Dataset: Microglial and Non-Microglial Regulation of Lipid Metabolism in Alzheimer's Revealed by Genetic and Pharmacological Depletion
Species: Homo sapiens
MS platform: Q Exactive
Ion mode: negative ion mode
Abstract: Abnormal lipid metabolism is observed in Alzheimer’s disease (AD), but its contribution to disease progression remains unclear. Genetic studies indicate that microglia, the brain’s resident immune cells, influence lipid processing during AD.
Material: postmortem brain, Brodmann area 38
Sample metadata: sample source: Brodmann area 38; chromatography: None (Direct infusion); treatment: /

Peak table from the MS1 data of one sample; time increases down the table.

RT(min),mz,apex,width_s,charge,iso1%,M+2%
3.55,674.478,7.0e4,4,-,-,-
3.55,578.296,6.2e4,2,-,-,-
3.55,890.572,5.3e4,5,-,-,-
3.56,798.558,9.7e4,3,-,-,-
3.56,689.031,7.0e4,4,-,-,-
3.56,862.628,6.3e4,6,-,-,-
3.56,997.701,2.9e4,4,-,-,-
3.58,752.552,5.3e4,5,-,-,-
3.61,683.495,5.3e4,7,-,-,-
3.62,567.530,1.3e5,2,-,-,-
3.62,771.529,1.2e5,5,-,-,-
3.62,742.532,1.1e5,6,-,-,-
3.62,604.860,1.1e5,13,-,-,-
3.62,843.531,1.0e5,5,-,-,-
3.62,833.876,9.9e4,4,-,-,-
3.62,686.851,8.7e4,4,-,-,-
3.62,829.572,8.6e4,7,-,-,-
3.62,872.565,7.5e4,14,-,-,-
3.62,885.834,6.3e4,3,-,-,-
3.62,689.066,5.3e4,4,-,-,-
3.62,992.254,3.6e4,4,-,-,-
3.63,759.472,1.4e5,3,-,-,-
3.63,781.512,1.3e5,10,-,-,-
3.63,581.868,1.2e5,4,-,-,-
3.63,702.491,1.1e5,8,-,-,-
3.63,866.513,1.1e5,7,-,-,-
3.63,749.519,1.0e5,6,-,-,-
3.63,776.937,9.1e4,4,-,-,-
3.63,892.479,9.0e4,3,-,-,-
3.63,746.965,7.9e4,4,-,-,-
3.64,630.535,1.4e5,7,1,24,-
3.64,700.479,1.3e5,6,-,-,-
3.64,908.529,1.2e5,4,-,-,-
3.64,793.551,1.1e5,4,-,-,-
3.64,868.514,9.9e4,6,-,-,-
3.64,879.494,9.0e4,5,-,-,-
3.64,778.530,8.3e4,9,1,71,-
3.64,778.534,8.2e4,9,1,73,-
3.64,840.525,7.9e4,5,-,-,-
3.64,738.954,5.9e4,6,-,-,-
